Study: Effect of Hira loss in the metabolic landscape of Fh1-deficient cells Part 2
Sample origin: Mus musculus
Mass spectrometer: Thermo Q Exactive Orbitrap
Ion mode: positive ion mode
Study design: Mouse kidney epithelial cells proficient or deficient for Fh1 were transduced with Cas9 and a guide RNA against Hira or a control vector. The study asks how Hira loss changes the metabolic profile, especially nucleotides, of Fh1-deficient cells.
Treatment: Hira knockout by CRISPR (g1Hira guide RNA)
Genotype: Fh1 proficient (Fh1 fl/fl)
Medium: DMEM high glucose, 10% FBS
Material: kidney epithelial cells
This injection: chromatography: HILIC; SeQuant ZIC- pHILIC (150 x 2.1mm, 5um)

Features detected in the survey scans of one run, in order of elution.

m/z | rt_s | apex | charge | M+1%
324.830 | 1091 | 2.3e5 | - | -
612.761 | 1091 | 2.3e5 | - | -
368.820 | 1091 | 1.8e5 | - | -
240.886 | 1091 | 1.7e5 | - | -
122.946 | 1091 | 1.5e5 | - | -
696.742 | 1091 | 1.4e5 | - | -
346.838 | 1091 | 1.4e5 | - | -
510.742 | 1091 | 1.4e5 | - | -
550.760 | 1091 | 1.4e5 | - | -
306.884 | 1091 | 1.3e5 | - | -
344.840 | 1093 | 6.5e5 | - | -
382.796 | 1093 | 6.4e5 | - | -
338.806 | 1093 | 6.1e5 | - | -
80.954 | 1093 | 3.2e5 | - | -
404.777 | 1093 | 3.0e5 | - | -
528.778 | 1093 | 2.7e5 | - | -
466.778 | 1093 | 2.2e5 | - | -
590.779 | 1093 | 2.1e5 | - | -
164.898 | 1093 | 2.0e5 | - | -
444.770 | 1093 | 1.4e5 | - | -
712.716 | 1093 | 1.2e5 | - | -
566.734 | 1093 | 1.2e5 | - | -
526.715 | 1093 | 1.0e5 | - | -
260.857 | 1094 | 8.3e5 | - | -
218.866 | 1094 | 6.4e5 | - | -
364.964 | 1094 | 5.5e5 | 1 | 12
360.814 | 1094 | 4.7e5 | - | -
444.796 | 1094 | 4.1e5 | - | -
354.780 | 1094 | 2.8e5 | - | -
138.919 | 1094 | 2.7e5 | - | -
340.804 | 1094 | 2.0e5 | - | -
606.753 | 1094 | 2.0e5 | - | -
544.752 | 1094 | 1.9e5 | - | -
322.858 | 1094 | 1.9e5 | - | -
384.793 | 1094 | 1.9e5 | - | -
628.735 | 1094 | 1.8e5 | - | -
234.840 | 1094 | 1.8e5 | - | -
278.830 | 1094 | 1.7e5 | - | -
262.856 | 1094 | 1.6e5 | - | -
420.751 | 1094 | 1.5e5 | - | -
644.708 | 1094 | 1.4e5 | - | -
446.794 | 1094 | 1.1e5 | - | -
560.726 | 1094 | 1.1e5 | - | -
728.690 | 1094 | 1.1e5 | - | -
300.850 | 1094 | 1.1e5 | - | -
506.796 | 1094 | 1.0e5 | - | -
96.928 | 1095 | 9.1e5 | - | -
232.842 | 1095 | 6.6e5 | - | -
325.177 | 1095 | 6.5e5 | 1 | 18
300.811 | 1095 | 6.5e5 | - | -
276.831 | 1095 | 5.4e5 | - | -
314.787 | 1095 | 4.4e5 | - | -
398.770 | 1095 | 3.0e5 | - | -
460.770 | 1095 | 2.5e5 | - | -
376.788 | 1095 | 2.5e5 | - | -
245.115 | 1095 | 2.4e5 | - | -
180.871 | 1095 | 2.2e5 | - | -
316.785 | 1095 | 2.0e5 | - | -
231.099 | 1095 | 1.5e5 | - | -
362.812 | 1095 | 1.5e5 | - | -
356.778 | 1095 | 1.4e5 | - | -
201.089 | 1095 | 1.0e5 | - | -
243.981 | 1096 | 5.4e5 | - | -
198.923 | 1096 | 2.4e5 | - | -
368.958 | 1096 | 2.2e5 | - | -
332.162 | 1096 | 1.6e5 | - | -
338.832 | 1096 | 1.4e5 | - | -
482.752 | 1096 | 1.2e5 | - | -
400.768 | 1096 | 1.2e5 | - | -
288.007 | 1096 | 1.1e5 | - | -
462.768 | 1096 | 1.1e5 | - | -
744.663 | 1096 | 1.1e5 | - | -
622.726 | 1096 | 1.0e5 | - | -
232.040 | 1098 | 3.4e5 | - | -
98.984 | 1100 | 6.8e5 | - | -
441.188 | 1100 | 1.9e5 | 1 | 23
203.223 | 1101 | 3.8e5 | - | -
421.173 | 1101 | 2.2e5 | - | -
147.168 | 1104 | 5.8e5 | - | -
277.095 | 1104 | 3.5e5 | 1 | 17
98.984 | 1105 | 7.5e5 | - | -
212.059 | 1105 | 1.0e5 | - | -
372.830 | 1110 | 1.6e5 | - | -
312.892 | 1112 | 1.1e5 | - | -
412.822 | 1112 | 1.0e5 | - | -
290.884 | 1113 | 3.9e5 | - | -
356.856 | 1113 | 1.7e5 | - | -
147.162 | 1113 | 1.0e5 | - | -
250.892 | 1114 | 6.8e5 | - | -
396.848 | 1114 | 1.2e5 | - | -
334.874 | 1117 | 2.0e5 | - | -
212.118 | 1117 | 1.1e5 | - | -
418.856 | 1118 | 1.1e5 | - | -
157.170 | 1119 | 2.8e5 | - | -
242.878 | 1119 | 1.8e5 | - | -
212.081 | 1122 | 1.3e5 | - | -
282.871 | 1123 | 1.2e5 | - | -
202.886 | 1123 | 1.1e5 | - | -
72.081 | 1124 | 8.6e5 | - | -
234.918 | 1126 | 5.4e5 | - | -
